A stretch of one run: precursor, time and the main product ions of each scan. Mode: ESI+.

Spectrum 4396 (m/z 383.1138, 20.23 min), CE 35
x <- c(130.0553, 235.8995, 236.8673, 253.0439, 254.1261, 307.1250, 308.1269)
intensity <- c(6, 7, 10, 57, 100, 4, 14)

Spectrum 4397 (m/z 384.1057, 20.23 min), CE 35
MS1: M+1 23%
x <- c(130.1270, 237.7525, 253.0534, 254.2743, 255.0885, 309.0777)
intensity <- c(6, 13, 18, 27, 100, 12)

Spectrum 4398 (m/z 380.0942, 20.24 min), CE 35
x <- c(251.1435, 305.0791, 311.9465)
intensity <- c(37, 4, 100)

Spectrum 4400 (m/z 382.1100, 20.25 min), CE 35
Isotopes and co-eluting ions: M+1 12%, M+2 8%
x <- c(130.1285, 235.9261, 253.0025, 307.1324)
intensity <- c(6, 11, 100, 10)

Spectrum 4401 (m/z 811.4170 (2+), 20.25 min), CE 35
x <- c(666.0961, 680.0729, 680.8870, 722.5654, 728.0791, 736.6196, 737.5547, 788.1476, 788.9884, 793.5202, 801.6653, 994.3587, 1065.4408, 1164.5575, 1165.5425, 1221.6156, 1222.6471)
intensity <- c(11, 48, 7, 14, 6, 100, 17, 20, 6, 8, 9, 5, 9, 16, 10, 6, 5)

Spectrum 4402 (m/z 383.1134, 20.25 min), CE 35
x <- c(130.0311, 177.0285, 235.8925, 237.0004, 253.0859, 254.0591, 307.1469, 308.0238)
intensity <- c(7, 5, 7, 10, 78, 100, 6, 12)

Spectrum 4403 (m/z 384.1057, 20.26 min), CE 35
x <- c(130.1310, 237.7787, 253.0635, 254.2216, 255.0376, 309.1458, 365.9396)
intensity <- c(6, 11, 13, 18, 100, 10, 4)

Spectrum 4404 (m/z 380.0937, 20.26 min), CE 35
x <- c(251.0222, 311.9282)
intensity <- c(28, 100)

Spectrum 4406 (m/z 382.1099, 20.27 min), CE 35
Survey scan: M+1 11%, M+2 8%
x <- c(130.1495, 177.0186, 235.8865, 253.0665, 307.0341)
intensity <- c(6, 5, 11, 100, 11)

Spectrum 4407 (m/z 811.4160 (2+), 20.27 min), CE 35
x <- c(665.8283, 666.5256, 679.8409, 680.4881, 722.3663, 723.1980, 727.7437, 736.5886, 737.4905, 788.0873, 788.9418, 793.2349, 794.0634, 801.9511, 1065.5276, 1066.5830, 1164.5688, 1165.5939, 1221.5247, 1222.6533)
intensity <- c(7, 7, 29, 30, 8, 8, 7, 100, 16, 15, 6, 7, 5, 8, 8, 4, 15, 9, 9, 6)

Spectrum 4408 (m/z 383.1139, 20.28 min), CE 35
x <- c(130.0584, 235.9122, 236.9971, 253.0558, 254.0443, 308.0709, 315.0540)
intensity <- c(6, 8, 8, 58, 100, 12, 5)

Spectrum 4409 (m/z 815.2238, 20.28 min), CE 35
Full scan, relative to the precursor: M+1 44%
x <- c(287.1115, 329.1215, 431.2733, 437.9128, 440.1447, 449.1575, 553.4081, 635.2539, 652.4081, 653.0639, 763.8171)
intensity <- c(100, 4, 7, 6, 5, 47, 10, 5, 13, 37, 4)

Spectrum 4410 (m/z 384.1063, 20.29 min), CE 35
x <- c(130.1269, 238.0164, 253.0137, 253.9871, 254.9965, 309.1146, 347.9775, 351.0857, 366.0947)
intensity <- c(6, 9, 14, 20, 100, 10, 4, 5, 5)

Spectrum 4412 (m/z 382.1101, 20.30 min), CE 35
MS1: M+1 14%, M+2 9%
x <- c(130.1315, 235.8969, 253.0169, 307.0325, 313.8546)
intensity <- c(6, 10, 100, 11, 6)

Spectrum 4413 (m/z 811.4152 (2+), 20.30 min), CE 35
x <- c(666.1236, 679.7651, 680.5197, 722.3884, 723.0395, 727.6452, 736.5978, 737.5873, 787.7854, 788.4736, 793.1810, 794.0113, 801.6844, 994.5546, 1065.5173, 1164.5093, 1165.5156, 1221.6538, 1222.6863)
intensity <- c(18, 26, 29, 7, 9, 5, 100, 21, 11, 12, 11, 5, 7, 4, 9, 16, 13, 8, 4)

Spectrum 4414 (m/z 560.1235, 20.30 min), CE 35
x <- c(219.0709, 348.0662, 380.1262, 462.8107, 466.4015, 471.7194, 472.3767, 499.0722, 547.4169)
intensity <- c(6, 100, 10, 18, 4, 12, 22, 6, 6)

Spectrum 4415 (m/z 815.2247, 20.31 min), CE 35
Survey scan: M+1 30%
x <- c(287.1503, 431.0267, 438.1868, 440.0679, 449.0306, 611.1006, 635.2515, 652.9522, 694.3044, 715.9028, 738.4680, 768.8962)
intensity <- c(100, 4, 5, 13, 64, 7, 5, 45, 4, 5, 4, 5)

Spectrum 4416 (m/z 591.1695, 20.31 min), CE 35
x <- c(337.0550, 353.0349, 354.0496, 368.9796, 371.0363, 372.0519, 409.1110, 413.0125, 426.1249, 443.0707, 461.8357, 498.9688, 500.2984, 501.0628, 508.1500, 510.0560, 544.8466, 568.6077, 573.2232, 575.0295, 575.9857, 577.1269)
intensity <- c(11, 21, 13, 21, 13, 23, 8, 7, 6, 54, 13, 7, 16, 33, 7, 13, 7, 6, 10, 100, 43, 22)

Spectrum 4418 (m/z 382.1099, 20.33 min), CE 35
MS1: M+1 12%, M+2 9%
x <- c(130.0365, 177.0097, 235.9642, 252.9877, 307.0629, 314.0589)
intensity <- c(6, 4, 13, 100, 11, 9)

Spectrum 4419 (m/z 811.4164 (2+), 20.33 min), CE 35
x <- c(665.7567, 666.5433, 680.0858, 681.0295, 722.6967, 727.9382, 736.5881, 737.5175, 788.0577, 793.1135, 794.0344, 802.0823, 1065.5249, 1164.5974, 1165.5586, 1221.5122)
intensity <- c(5, 7, 46, 9, 12, 5, 100, 22, 19, 8, 5, 5, 7, 13, 11, 7)

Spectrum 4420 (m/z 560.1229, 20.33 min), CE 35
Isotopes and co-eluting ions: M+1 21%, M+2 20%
x <- c(219.0906, 348.0864, 379.9918, 462.4534, 463.0972, 472.0728, 472.8019, 498.9799, 503.7457, 509.9410, 547.2343)
intensity <- c(6, 100, 10, 7, 14, 26, 5, 5, 5, 5, 7)

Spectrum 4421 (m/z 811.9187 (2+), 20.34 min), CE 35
x <- c(666.1987, 667.0286, 680.4156, 681.4940, 723.0125, 727.8819, 736.7982, 737.5316, 788.5609, 794.0981, 802.5719, 1066.5024, 1164.5234, 1165.5353, 1166.5449, 1221.7831, 1222.6150)
intensity <- c(14, 6, 60, 6, 17, 4, 100, 39, 22, 6, 7, 7, 6, 20, 8, 4, 7)

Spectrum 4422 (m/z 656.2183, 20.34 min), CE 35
x <- c(191.0896, 223.1891, 233.0886, 275.0716, 355.0624, 370.4164, 371.1526, 379.0081, 396.9549, 428.9626, 444.9127, 555.0779, 572.2493, 572.9604, 576.3248, 589.4579, 590.2740, 590.9973, 603.0997, 608.2530, 626.7147, 637.3137)
intensity <- c(11, 7, 8, 6, 12, 7, 14, 100, 22, 5, 8, 5, 39, 58, 6, 24, 100, 37, 6, 8, 6, 13)

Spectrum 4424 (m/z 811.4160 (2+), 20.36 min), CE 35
x <- c(666.2040, 680.1221, 680.9607, 722.6135, 723.4176, 727.7393, 736.3243, 737.0001, 737.9038, 788.1086, 789.0500, 793.2586, 794.0977, 801.7125, 994.5537, 1065.4857, 1066.7529, 1164.5565, 1165.5698, 1166.6042, 1221.5059, 1222.6301)
intensity <- c(26, 72, 20, 15, 4, 9, 86, 100, 7, 30, 6, 10, 7, 9, 6, 12, 9, 24, 16, 7, 10, 8)

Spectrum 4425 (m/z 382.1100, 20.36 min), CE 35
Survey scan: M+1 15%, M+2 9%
x <- c(130.1262, 176.9880, 235.9641, 253.0465, 306.9908, 313.9846)
intensity <- c(6, 4, 11, 100, 13, 16)

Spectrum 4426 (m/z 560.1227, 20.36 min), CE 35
x <- c(219.1297, 348.0851, 380.0399, 462.8312, 466.2307, 472.2426, 498.9063, 503.9804, 547.5338)
intensity <- c(7, 100, 12, 25, 5, 46, 7, 5, 10)

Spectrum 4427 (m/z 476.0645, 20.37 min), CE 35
x <- c(413.0091)
intensity <- c(100)

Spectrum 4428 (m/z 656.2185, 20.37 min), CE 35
x <- c(191.2373, 207.2133, 215.2558, 233.1834, 342.9240, 355.0579, 371.0218, 379.1668, 397.0576, 411.0601, 428.9996, 444.9657, 554.9626, 571.9284, 572.9348, 574.8222, 589.8104, 590.6548, 604.5152, 624.2673, 637.2677, 638.0573)
intensity <- c(29, 12, 12, 17, 11, 53, 49, 82, 22, 11, 11, 26, 27, 16, 100, 12, 51, 49, 12, 11, 11, 17)

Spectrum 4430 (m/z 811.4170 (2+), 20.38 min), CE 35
x <- c(666.0992, 680.0858, 681.0967, 722.6113, 736.6287, 737.5078, 788.1218, 793.2028, 794.0248, 801.9225, 1065.5510, 1066.5444, 1164.5581, 1165.5178, 1221.5291, 1222.5326)
intensity <- c(13, 54, 14, 11, 100, 22, 16, 6, 4, 6, 8, 6, 14, 11, 6, 6)

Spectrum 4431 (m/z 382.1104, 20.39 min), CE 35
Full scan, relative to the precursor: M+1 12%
x <- c(130.0742, 177.1158, 235.9791, 253.0765, 307.0245, 314.0194, 364.0841)
intensity <- c(5, 5, 11, 100, 12, 22, 5)

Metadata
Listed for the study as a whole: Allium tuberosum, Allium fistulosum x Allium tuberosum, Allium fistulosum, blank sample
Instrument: LTQ-FT (Thermo Fisher Scientific)
This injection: cultivar: Nissatonegi; tissue: leaf; organism: Allium fistulosum
Data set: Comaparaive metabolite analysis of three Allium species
